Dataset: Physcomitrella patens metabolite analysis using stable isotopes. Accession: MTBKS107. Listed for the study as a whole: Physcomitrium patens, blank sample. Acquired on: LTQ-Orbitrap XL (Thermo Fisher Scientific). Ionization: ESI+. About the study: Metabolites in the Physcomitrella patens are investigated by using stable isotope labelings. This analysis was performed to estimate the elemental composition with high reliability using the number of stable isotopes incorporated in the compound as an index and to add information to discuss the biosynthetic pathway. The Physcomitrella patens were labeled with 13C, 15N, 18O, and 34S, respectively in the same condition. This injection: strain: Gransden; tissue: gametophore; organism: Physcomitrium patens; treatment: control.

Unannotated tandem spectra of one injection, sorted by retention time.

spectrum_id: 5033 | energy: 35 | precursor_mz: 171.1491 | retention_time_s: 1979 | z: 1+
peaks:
89.1254 [100.00]

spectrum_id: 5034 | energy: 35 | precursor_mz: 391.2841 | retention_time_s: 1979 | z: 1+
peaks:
149.0410 [100.00]
167.1556 [20.70]
278.9461 [28.69]
341.1743 [7.58]
342.1682 [12.46]
355.8158 [3.27]
360.0672 [8.04]
373.2025 [7.95]

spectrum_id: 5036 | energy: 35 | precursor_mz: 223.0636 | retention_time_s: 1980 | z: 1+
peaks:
207.0965 [100.00]
208.0942 [17.81]
209.0454 [9.15]

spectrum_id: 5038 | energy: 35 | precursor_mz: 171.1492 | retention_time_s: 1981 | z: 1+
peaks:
89.1086 [100.00]
153.1356 [4.08]

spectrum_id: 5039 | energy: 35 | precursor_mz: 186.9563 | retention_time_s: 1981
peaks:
88.0835 [4.46]
97.0327 [17.14]
114.9912 [33.28]
124.9465 [26.64]
129.0087 [9.59]
142.9858 [25.20]
145.9561 [100.00]
163.9501 [10.57]

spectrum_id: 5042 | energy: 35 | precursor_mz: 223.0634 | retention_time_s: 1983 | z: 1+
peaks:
207.0799 [100.00]
208.0691 [19.06]
209.0754 [8.94]

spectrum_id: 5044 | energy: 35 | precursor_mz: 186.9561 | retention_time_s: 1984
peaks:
97.1004 [16.24]
114.9740 [28.15]
124.9689 [20.10]
128.9580 [7.31]
143.0344 [21.31]
146.0281 [100.00]
163.9399 [9.06]

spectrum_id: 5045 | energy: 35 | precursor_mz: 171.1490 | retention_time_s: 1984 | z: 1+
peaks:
84.9833 [3.57]
92.1258 [6.78]
101.0427 [17.86]
125.0657 [20.78]
128.9970 [40.97]
130.0691 [100.00]
135.0938 [30.54]
142.1533 [10.83]
143.1370 [27.17]
147.9412 [7.64]
153.1394 [99.37]
156.1308 [20.86]

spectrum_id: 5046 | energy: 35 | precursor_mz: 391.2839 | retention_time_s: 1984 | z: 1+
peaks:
149.0953 [100.00]
167.0945 [18.99]
260.0450 [8.07]
278.9501 [28.81]
341.2054 [9.12]
342.1441 [15.12]
356.1384 [3.42]
373.2433 [10.41]

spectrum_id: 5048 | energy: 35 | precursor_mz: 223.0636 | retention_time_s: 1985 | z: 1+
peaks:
207.0584 [100.00]
208.1436 [19.75]
209.0640 [7.02]

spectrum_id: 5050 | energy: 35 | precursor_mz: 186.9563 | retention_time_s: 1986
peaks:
88.0834 [3.70]
97.0112 [15.52]
114.9904 [30.66]
124.9568 [26.61]
129.0082 [8.94]
143.0995 [21.97]
145.9491 [100.00]
163.9171 [9.25]

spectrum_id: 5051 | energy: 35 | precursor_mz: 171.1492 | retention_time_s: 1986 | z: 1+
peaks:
89.1052 [100.00]
153.1807 [6.87]

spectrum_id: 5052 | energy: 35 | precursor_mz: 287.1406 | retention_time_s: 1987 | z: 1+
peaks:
231.0284 [100.00]
255.3005 [4.15]
256.1423 [3.30]
269.1127 [20.98]

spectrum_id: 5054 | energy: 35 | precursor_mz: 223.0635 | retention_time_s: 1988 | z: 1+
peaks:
207.0794 [100.00]
208.1511 [19.97]
209.0716 [8.53]

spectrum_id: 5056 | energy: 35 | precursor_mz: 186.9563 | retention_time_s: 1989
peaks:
97.0057 [17.55]
115.0730 [29.61]
125.0540 [25.59]
128.9844 [10.95]
142.9368 [27.34]
145.9263 [100.00]
163.9796 [9.32]

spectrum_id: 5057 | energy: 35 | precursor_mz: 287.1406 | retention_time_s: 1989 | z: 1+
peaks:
231.1201 [100.00]
269.2227 [9.07]

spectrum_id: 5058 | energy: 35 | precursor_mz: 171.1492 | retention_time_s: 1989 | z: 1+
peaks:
112.9154 [7.45]
130.0684 [35.55]
139.9226 [3.60]
141.0569 [3.58]
143.1615 [31.05]
150.1876 [20.96]
153.0997 [100.00]
156.0384 [10.00]
162.1662 [6.27]

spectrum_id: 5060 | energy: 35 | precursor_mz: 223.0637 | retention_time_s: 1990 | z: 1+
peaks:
207.0982 [100.00]
208.0851 [17.57]
209.0955 [9.03]

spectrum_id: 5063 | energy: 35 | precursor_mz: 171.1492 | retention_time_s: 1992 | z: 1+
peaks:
68.9063 [5.24]
101.0304 [3.55]
113.1367 [7.38]
129.0952 [9.17]
130.1046 [57.67]
131.0246 [3.64]
135.1172 [27.10]
143.1329 [21.63]
153.1290 [100.00]

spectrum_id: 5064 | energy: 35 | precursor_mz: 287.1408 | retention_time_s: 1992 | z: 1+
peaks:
187.2177 [4.07]
231.0729 [100.00]
241.3015 [3.46]
255.2210 [6.56]
269.2156 [30.96]

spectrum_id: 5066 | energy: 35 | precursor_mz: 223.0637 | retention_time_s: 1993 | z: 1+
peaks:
207.0693 [100.00]
208.0772 [18.88]
209.0474 [8.74]

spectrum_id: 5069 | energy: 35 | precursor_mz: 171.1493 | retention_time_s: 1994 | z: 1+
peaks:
83.0457 [9.44]
93.0661 [11.29]
96.9781 [8.57]
99.1086 [3.46]
100.1337 [4.19]
109.0395 [8.18]
111.1179 [16.24]
127.0694 [16.00]
128.9545 [17.24]
151.1258 [11.18]
153.1804 [100.00]
153.9521 [4.26]
160.0929 [8.11]

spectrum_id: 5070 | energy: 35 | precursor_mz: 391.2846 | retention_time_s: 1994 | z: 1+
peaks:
149.0610 [100.00]
167.0670 [20.13]
260.1763 [12.24]
260.8866 [3.33]
278.3296 [6.94]
279.0179 [32.57]
341.3373 [10.31]
342.2670 [12.96]
356.1931 [4.14]
373.0109 [10.06]

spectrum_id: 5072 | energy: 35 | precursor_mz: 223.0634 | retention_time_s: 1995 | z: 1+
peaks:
207.0949 [100.00]
208.0900 [18.20]
208.9946 [9.97]

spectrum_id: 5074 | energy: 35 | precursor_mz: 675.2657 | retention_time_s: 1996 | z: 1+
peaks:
557.1804 [4.47]
616.2651 [11.21]
643.4825 [52.25]
644.3539 [87.16]
645.3180 [37.57]
646.4931 [3.42]
657.3127 [100.00]
658.3246 [15.95]

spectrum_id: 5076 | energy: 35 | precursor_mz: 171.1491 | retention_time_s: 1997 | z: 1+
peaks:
93.0983 [6.06]
95.0614 [5.80]
101.1080 [23.22]
111.0745 [8.40]
125.0783 [7.94]
126.9854 [3.70]
130.1204 [59.57]
141.0485 [3.52]
142.9693 [36.45]
153.0887 [100.00]
156.1059 [28.08]
159.1364 [10.10]
161.8991 [12.17]

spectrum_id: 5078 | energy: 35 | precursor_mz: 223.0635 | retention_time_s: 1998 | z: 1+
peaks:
207.1223 [100.00]
208.0921 [13.81]
209.0289 [6.90]

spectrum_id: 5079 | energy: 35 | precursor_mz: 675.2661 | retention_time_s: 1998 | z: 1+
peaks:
557.2491 [3.86]
616.2746 [9.25]
643.3215 [38.48]
644.3032 [91.16]
645.3007 [32.32]
646.2881 [3.20]
657.3055 [100.00]
658.2830 [15.21]

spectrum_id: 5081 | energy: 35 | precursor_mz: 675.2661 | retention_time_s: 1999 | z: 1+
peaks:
557.2616 [3.28]
616.2177 [8.69]
617.2564 [5.13]
643.3058 [32.62]
644.3773 [100.00]
645.2762 [65.62]
646.3071 [21.83]
657.3304 [73.19]
658.3380 [50.63]
659.3585 [7.12]

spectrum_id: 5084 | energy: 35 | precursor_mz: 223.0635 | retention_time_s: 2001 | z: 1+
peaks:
207.1116 [100.00]
208.0945 [17.63]
209.0122 [8.86]

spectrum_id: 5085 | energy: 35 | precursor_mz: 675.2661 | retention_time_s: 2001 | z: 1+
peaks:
497.3015 [3.05]
557.2028 [4.87]
616.2466 [8.47]
643.3178 [42.58]
644.2435 [94.48]
645.3066 [36.65]
646.3121 [4.44]
657.3222 [100.00]
658.3781 [15.36]

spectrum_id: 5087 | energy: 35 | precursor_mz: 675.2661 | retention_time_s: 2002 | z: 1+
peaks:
557.1762 [5.07]
558.2839 [5.09]
616.2458 [6.14]
617.2618 [5.37]
643.2595 [31.57]
644.3131 [100.00]
645.3002 [77.20]
646.3115 [27.34]
657.2368 [70.02]
658.3284 [69.63]
659.3853 [12.22]

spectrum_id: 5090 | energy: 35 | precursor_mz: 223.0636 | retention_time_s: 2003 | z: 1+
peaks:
207.0745 [100.00]
208.0852 [19.90]
209.0290 [9.78]

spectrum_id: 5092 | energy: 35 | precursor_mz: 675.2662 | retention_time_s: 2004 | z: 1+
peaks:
497.3204 [4.36]
557.2182 [3.87]
616.2188 [9.55]
643.3240 [51.03]
644.2994 [93.65]
645.2599 [43.58]
646.4248 [6.54]
657.2715 [100.00]
658.4324 [22.84]

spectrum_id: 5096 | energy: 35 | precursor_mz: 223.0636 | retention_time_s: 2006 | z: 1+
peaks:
207.0561 [100.00]
208.1104 [19.59]
209.0441 [8.37]

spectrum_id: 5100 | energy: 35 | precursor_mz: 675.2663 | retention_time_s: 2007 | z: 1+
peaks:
557.1550 [8.88]
616.2168 [11.76]
617.2264 [3.09]
643.2334 [47.75]
644.3166 [91.94]
645.3598 [43.26]
646.2956 [4.55]
657.2819 [100.00]
658.3937 [21.40]

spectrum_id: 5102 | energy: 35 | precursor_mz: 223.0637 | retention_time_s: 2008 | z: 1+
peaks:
207.1288 [100.00]
208.0892 [18.36]
209.0513 [8.51]

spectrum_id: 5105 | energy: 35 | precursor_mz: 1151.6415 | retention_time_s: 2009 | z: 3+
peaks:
459.1616 [7.88]
477.0800 [4.22]
564.1633 [3.11]
932.5482 [3.07]
976.2510 [4.73]
1007.3207 [6.08]
1025.9055 [9.18]
1082.3918 [14.88]
1117.9830 [11.33]
1124.5421 [5.71]
1133.6667 [5.54]
1139.8297 [20.81]
1167.2886 [3.94]
1219.2865 [4.02]
1223.9553 [12.70]
1280.3171 [7.35]
1344.4996 [7.12]
1387.8278 [8.77]
1388.5695 [7.87]
1403.6605 [3.28]
1436.5129 [3.90]
1445.5117 [21.61]
1479.7123 [6.55]
1480.3529 [15.21]
1489.1444 [100.00]
1490.2174 [5.96]
1545.5969 [18.10]
1589.2917 [7.32]

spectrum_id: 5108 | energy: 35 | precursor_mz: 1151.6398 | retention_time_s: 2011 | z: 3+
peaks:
459.0178 [7.67]
476.9911 [4.43]
932.7825 [6.73]
976.7651 [3.67]
1007.3889 [5.49]
1025.8285 [7.04]
1026.6224 [4.28]
1082.1809 [6.14]
1082.9204 [12.55]
1117.9524 [7.42]
1118.8329 [8.20]
1134.5732 [4.51]
1140.0154 [11.64]
1167.4404 [6.87]
1168.3433 [3.95]
1223.9719 [13.85]
1224.8652 [8.44]
1280.5396 [7.42]
1281.2953 [4.03]
1290.3511 [6.27]
1344.4999 [3.95]
1345.4329 [3.13]
1388.1942 [11.04]
1389.0730 [6.06]
1445.2133 [4.83]
1445.9125 [13.53]
1446.6387 [8.00]
1480.2789 [11.24]
1481.2587 [11.03]
1488.9878 [45.68]
1489.9663 [100.00]
1545.6774 [8.20]
1546.5319 [12.30]
1589.2537 [6.70]
1590.2360 [6.30]

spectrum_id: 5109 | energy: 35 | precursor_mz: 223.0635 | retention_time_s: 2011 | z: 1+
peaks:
207.0643 [100.00]
209.0164 [9.00]
